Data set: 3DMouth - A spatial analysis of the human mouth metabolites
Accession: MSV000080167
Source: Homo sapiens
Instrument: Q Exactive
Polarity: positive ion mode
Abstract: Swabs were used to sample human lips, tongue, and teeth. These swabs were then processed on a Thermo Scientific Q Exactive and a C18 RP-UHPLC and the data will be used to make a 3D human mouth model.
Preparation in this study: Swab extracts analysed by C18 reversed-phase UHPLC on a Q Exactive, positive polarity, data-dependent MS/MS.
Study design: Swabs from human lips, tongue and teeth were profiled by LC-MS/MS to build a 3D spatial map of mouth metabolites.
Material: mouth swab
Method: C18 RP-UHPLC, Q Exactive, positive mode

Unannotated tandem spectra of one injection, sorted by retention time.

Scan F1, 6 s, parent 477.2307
tall: m/z 155.0702
medium: m/z 111.0456 173.0832 217.1104
short: m/z 83.0504 89.0612 127.0762 129.0556 142.9014 144.0256 156.0755 192.2192 201.8406 261.1357 285.7964 389.1841 433.2150

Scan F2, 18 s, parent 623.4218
tall: m/z 158.1174 289.2118
medium: m/z 114.0915 290.2149
short: m/z 159.1209

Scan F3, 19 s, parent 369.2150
tall: m/z 176.1281 238.1203
medium: m/z 114.0916 158.1175 194.0942 202.1437 239.1236 240.1171 289.2119 369.2148
short: m/z 132.1019 177.1316 290.2151

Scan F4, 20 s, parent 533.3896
tall: m/z 114.0916 158.1175 289.2119
medium: m/z 245.1857 290.2151
short: m/z 115.0949 159.1210 246.1891

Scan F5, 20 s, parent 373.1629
tall: m/z 114.0916 329.1381
medium: m/z 158.1175 216.0542 240.1172 241.1207 330.1413
short: m/z 115.0950 159.1210 176.1280 177.1315 203.1472 234.0649 242.1226 290.2150

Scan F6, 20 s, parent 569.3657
tall: m/z 114.0915 158.1175 289.2118
medium: m/z 245.1857 290.2150
short: m/z 115.0949 159.1210 246.1889

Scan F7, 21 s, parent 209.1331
tall: m/z 114.0916 173.0807
medium: m/z 111.0443 129.0546 155.0701 158.1175 175.0864 193.0970
short: m/z 83.0497 101.0600 115.0949 149.0708 151.0753 159.1208 174.0840 192.0765

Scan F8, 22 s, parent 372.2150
tall: m/z 114.0916 176.1280 240.1172 329.1380
medium: m/z 158.1175 177.1315 196.0912 202.1437 241.1206 289.2118 290.2152 372.2152
short: m/z 115.0949 132.1019 159.1210 178.1329 203.1470 216.0539 234.0641 239.1235 242.1225 291.2176 330.1413

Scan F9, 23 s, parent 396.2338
tall: m/z 176.1280
medium: m/z 100.0761 114.0916 145.1097 158.1175 177.1315 202.1437 289.2118
short: m/z 85.0289 127.0390 131.0941 145.0495 159.1209 203.1470 290.2147 396.2324

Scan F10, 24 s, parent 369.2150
tall: m/z 176.1281 238.1203
medium: m/z 114.0916 158.1175 194.0942 202.1437 239.1236 240.1172 289.2119 369.2148
short: m/z 132.1020 177.1316 290.2151

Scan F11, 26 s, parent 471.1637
tall: m/z 471.1624
medium: m/z 114.0916 158.1176 167.1248 289.2121
short: m/z 115.0967 136.0632 161.1281 167.0673 299.2076 329.1891 381.1134

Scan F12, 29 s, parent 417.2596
tall: m/z 114.0916 158.1175 167.1228 173.0808
medium: m/z 155.0703 159.1211 329.1375 417.2594
short: m/z 111.0445 145.1111 174.0864 289.2172

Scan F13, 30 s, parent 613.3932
tall: m/z 158.1175 289.2119
medium: m/z 114.0916 290.2151
short: m/z 159.1209

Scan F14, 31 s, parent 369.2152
tall: m/z 158.1176 176.1281 238.1203
medium: m/z 114.0916 202.1437 239.1239 240.1173 289.2118 369.2164
short: m/z 132.1035 153.1075 159.1231 177.1319 194.0941 290.2152

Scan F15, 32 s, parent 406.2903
tall: m/z 158.1175 289.2118
medium: m/z 114.0916 290.2154
short: m/z 155.0701 159.1212 289.1671 389.1872

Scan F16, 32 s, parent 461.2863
tall: m/z 114.0916 158.1176
medium: m/z 155.0703 217.1070 461.2853
short: m/z 115.0962 136.0632 159.1210 173.0828 289.2173

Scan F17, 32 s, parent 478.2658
tall: m/z 114.0916 158.1175 236.1030
medium: m/z 155.0724 219.0803
short: m/z 77.9521 97.0295 136.0632 145.9594 152.0577 176.1300 202.1454 245.1903 289.2164 368.2234 433.2119

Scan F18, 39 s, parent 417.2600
tall: m/z 114.0916 158.1175 173.0807 192.0766 210.1236
medium: m/z 155.0707 175.0888 193.1000 209.1066 417.2584
short: m/z 111.0448 115.0958 129.0558 149.0727 159.1221 174.0858 192.1143 193.0814 211.1292 217.1101

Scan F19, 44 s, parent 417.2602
tall: m/z 114.0931 158.1200 173.0836 192.0800 209.1068 289.0408
medium: m/z 155.0706 193.0830 264.0500 290.0447 417.2598
short: m/z 101.0611 111.0460 129.0563 149.0733 159.1226 193.0988 210.1087 210.1272 217.1099 271.0314 399.0830

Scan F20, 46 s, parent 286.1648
tall: m/z 114.0916
medium: m/z 112.0773 155.0699 156.1040 156.1746 158.1176 245.9816 260.9903
short: m/z 100.0773 115.0956 128.0726 201.9948 203.0254 242.9836 263.9969 267.1736

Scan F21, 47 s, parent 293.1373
tall: m/z 293.1371
medium: m/z 114.0916
short: m/z 84.9610 87.0449 89.0608 115.0959 149.0730 155.0714 158.1195 159.1218 160.1245 180.1765 183.0150 184.9982 185.0156 193.1000 206.7795 222.0573 229.0379 237.0894 248.0370 249.0639 265.0652 266.0495 266.7221 276.0344

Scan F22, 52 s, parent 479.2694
tall: m/z 158.1175 176.1282 203.0227 207.0189 237.1237 333.0735 335.0637
medium: m/z 114.0929 123.0932 155.0723 202.1445 204.0290 221.0367 222.0393 225.0299 291.0593 331.0754 332.0747 334.0757 433.2161 434.2180
short: m/z 111.0451 123.0847 177.1326 181.0196 185.0147 205.0186 205.0314 223.0407 236.1057 245.1885 247.0685 271.1591 283.1014 283.1319 407.3669

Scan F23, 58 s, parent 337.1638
tall: m/z 337.1646
medium: m/z 114.0931 183.0153 191.0318 249.0639 293.0552
short: m/z 229.0367 275.0422 291.0782 295.9673 321.2727

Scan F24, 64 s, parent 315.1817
tall: m/z 123.0919 216.1230
medium: m/z 114.0916 140.1071 158.1174 167.1179 175.0866 176.0914 193.0972
short: m/z 102.0928 106.0666 108.0686 122.0842 123.1184 124.0956 149.0710 149.1095 159.0652 168.1234 194.1037 219.0794 271.1599

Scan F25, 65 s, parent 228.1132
tall: m/z 114.0917 228.1131
medium: m/z 158.1175 184.0869
short: m/z 99.0930 130.1241 132.1031 155.0725 159.0345 185.0135 185.0927 200.9207 203.0258 213.1284

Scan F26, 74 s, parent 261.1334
tall: m/z 114.0916 155.0702 158.1176
medium: m/z 100.0762 111.0443 173.0809 261.1324
short: m/z 83.0505 112.0762 113.0611 115.0964 127.0770 129.0557 130.0881 149.0254 156.0757 174.1151 217.0324 217.1094

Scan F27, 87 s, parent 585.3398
tall: m/z 158.1176 341.1607
medium: m/z 114.0916 123.0919 193.0972 219.0763 342.1631 585.3396
short: m/z 149.0711 159.1210 220.0834 245.1899

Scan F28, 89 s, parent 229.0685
tall: m/z 114.0916 197.0420 229.0687
medium: m/z 84.9602 158.1176 192.9137 198.0483 210.9219
short: m/z 97.0663 102.9713 115.0954 155.0714 184.0891 203.0242 218.9317

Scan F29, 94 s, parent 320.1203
tall: m/z 114.0916 261.1307
medium: m/z 87.0455 158.1197 232.0733 262.1375 303.0994
short: m/z 82.0614 129.0541 158.1082 173.0823 200.0448 207.0559 214.0611 217.1088 277.0998

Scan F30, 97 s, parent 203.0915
tall: m/z 101.0601 111.0444 129.0547 203.0942
medium: m/z 83.0497 114.0916 147.0652 175.0864
short: m/z 84.9613 102.0636 112.0490 112.1125 123.0822 129.1402 130.0580 139.0773 149.0708 157.0864 185.0837 187.0501

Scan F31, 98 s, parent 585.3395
tall: m/z 158.1175 341.1605
medium: m/z 114.0916 123.0933 193.0970 219.0763 342.1638 585.3387
short: m/z 115.0963 149.0709 159.1210 220.0791 245.1897

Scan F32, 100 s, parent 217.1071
tall: m/z 155.0702 217.1100
medium: m/z 83.0497 111.0443 114.0916 129.0547 156.0736 173.0809
short: m/z 83.0861 85.0653 87.0446 89.0238 89.0602 101.0601 127.0754 174.0842 194.9434 199.0969

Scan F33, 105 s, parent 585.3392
tall: m/z 114.0917 158.1176 305.1469 341.1603
medium: m/z 123.0919 193.0972 219.0765 585.3383
short: m/z 149.0710 159.1209 220.0827 245.1867 342.1633

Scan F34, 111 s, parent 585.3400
tall: m/z 158.1176
medium: m/z 114.0916 123.0918 193.0971 219.0763 341.1606 585.3389
short: m/z 149.0710 159.1210 220.0796 245.1855 305.1469 342.1636

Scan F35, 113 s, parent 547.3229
tall: m/z 114.0917 158.1176
medium: m/z 87.0446 155.0702 159.1210 303.1440 547.3226
short: m/z 115.0951 156.0739 304.1474

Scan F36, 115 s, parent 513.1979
tall: m/z 279.0813
medium: m/z 151.0341 257.0499 257.0989 280.0847
short: m/z 173.0185 173.0807 253.0549 259.0747 385.0969

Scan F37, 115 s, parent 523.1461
tall: m/z 289.0364
medium: m/z 179.0000 271.0262 288.0286 290.0396
short: m/z 273.0644 288.9919 289.0060 291.0427 306.0389 307.0455

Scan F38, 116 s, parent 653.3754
tall: m/z 158.1176
medium: m/z 114.0916 175.0865 653.3746
short: m/z 155.0702 159.1207 173.0807 193.0974 222.1593 409.1959

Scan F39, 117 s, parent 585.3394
tall: m/z 158.1176
medium: m/z 114.0916 193.0972 219.0763 341.1606 585.3372
short: m/z 102.0918 123.0919 149.0710 159.1210 220.0796 245.1857 342.1635

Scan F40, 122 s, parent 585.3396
tall: m/z 158.1175 341.1605
medium: m/z 114.0916 193.0971 219.0763 585.3392
short: m/z 115.0949 123.0918 149.0710 159.1213 220.0805 245.1860 321.1389 342.1635
